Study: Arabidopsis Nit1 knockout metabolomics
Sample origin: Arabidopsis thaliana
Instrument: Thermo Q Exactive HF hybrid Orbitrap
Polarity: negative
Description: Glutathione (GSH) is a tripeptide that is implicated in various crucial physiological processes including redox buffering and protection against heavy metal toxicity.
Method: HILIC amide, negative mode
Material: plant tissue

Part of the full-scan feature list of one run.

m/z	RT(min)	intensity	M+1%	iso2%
430.8710	0.92	2.8e5	-	-
195.8104	0.94	1.6e6	-	-
116.0243	0.94	1.1e6	7	-
118.0399	0.94	1.1e6	7	-
142.0401	0.94	4.6e5	-	-
156.0558	0.94	2.7e5	-	-
130.0400	0.94	2.1e6	8	-
144.0557	0.94	6.3e5	6	-
132.8667	0.94	5.9e5	-	-
140.0244	0.94	4.7e5	-	-
209.9487	0.94	4.5e5	12	13
153.8676	0.94	2.8e5	-	-
164.0457	0.95	1.9e6	8	-
239.1288	0.95	1.2e6	14	-
239.0596	0.95	1.1e6	-	-
223.0282	0.95	2.9e5	-	-
121.0396	0.96	2.6e6	7	-
91.0024	0.96	1.7e6	-	-
107.0239	0.96	1.5e6	5	-
116.9274	0.96	7.9e5	-	-
183.1020	0.97	6.2e5	12	-
119.9459	0.97	4.8e5	-	-
226.9962	0.97	3.3e5	8	33
92.9268	0.97	2.9e5	-	-
417.0622	0.97	2.8e5	-	-
169.0399	0.98	8.8e5	9	-
191.0191	0.98	3.7e5	-	-
132.0557	0.98	3.6e5	-	-
187.0507	0.98	1.8e6	10	-
108.0192	0.98	3.1e5	-	-
66.0084	0.99	2.0e6	-	-
152.0279	0.99	1.2e6	6	-
321.2107	0.99	8.6e5	17	-
185.0173	0.99	8.1e5	-	-
120.0556	0.99	4.8e5	-	-
211.0972	1.00	5.6e5	-	-
267.1240	1.00	5.1e5	-	-
307.1952	1.00	4.8e5	-	-
239.0924	1.01	1.4e6	12	-
195.1021	1.01	1.3e6	11	-
151.1119	1.01	1.2e6	13	-
134.0349	1.01	9.3e5	6	-
148.0506	1.01	4.8e5	9	-
293.1795	1.02	3.9e6	15	4
337.2057	1.02	4.3e5	-	-
181.0499	1.02	3.2e5	-	-
92.0241	1.02	3.1e5	-	-
210.0082	1.03	2.7e6	5	14
197.8074	1.03	2.0e6	-	-
138.0186	1.03	9.3e5	-	-
199.8045	1.03	8.9e5	-	-
144.9224	1.03	7.9e5	-	-
279.1637	1.03	6.1e5	-	-
273.0041	1.03	3.0e5	-	-
120.0192	1.03	2.7e5	-	-
268.9431	1.03	2.7e5	-	-
95.0238	1.03	2.3e6	5	-
122.0348	1.03	2.1e6	5	-
109.0396	1.03	1.9e6	7	-
69.0081	1.03	2.8e5	-	-
272.0059	1.04	1.6e6	-	-
309.1743	1.04	1.5e6	13	32
106.0399	1.04	1.3e6	6	-
98.0235	1.04	1.0e6	4	-
84.9853	1.04	7.7e5	-	-
218.8169	1.04	5.0e5	-	-
220.8139	1.04	4.8e5	-	-
253.1446	1.04	2.9e5	-	-
156.0307	1.04	2.7e5	-	-
92.0242	1.05	7.4e5	-	-
199.8806	1.06	4.3e6	-	-
178.8797	1.06	2.5e6	3	40
231.8562	1.06	7.0e5	5	13
158.9002	1.06	6.4e5	-	-
285.8410	1.06	5.5e5	-	-
341.1045	1.06	4.9e5	20	-
200.8805	1.06	4.4e5	-	-
381.2320	1.06	3.8e5	-	-
201.8760	1.06	3.5e5	10	-
227.8653	1.06	3.5e5	-	-
160.9199	1.06	3.4e5	-	-
121.0284	1.06	4.6e6	-	-
138.9396	1.06	9.4e5	-	-
142.9523	1.06	3.6e5	-	-
191.0344	1.07	4.1e5	-	-
162.9815	1.07	3.9e5	-	-
248.8593	1.07	2.7e5	-	-
264.8300	1.08	1.5e6	3	45
206.8542	1.08	9.6e5	-	-
118.9914	1.08	3.8e5	-	-
150.0009	1.08	3.5e5	-	-
208.8508	1.08	3.2e5	-	-
61.9870	1.09	3.5e6	-	-
307.9221	1.09	1.4e6	5	21
241.8234	1.09	7.1e5	-	-
353.2006	1.09	5.6e5	16	-
243.8204	1.09	4.8e5	-	-
301.8349	1.09	3.4e5	-	-
299.0345	1.10	1.4e6	10	5
183.8476	1.10	6.3e5	-	-
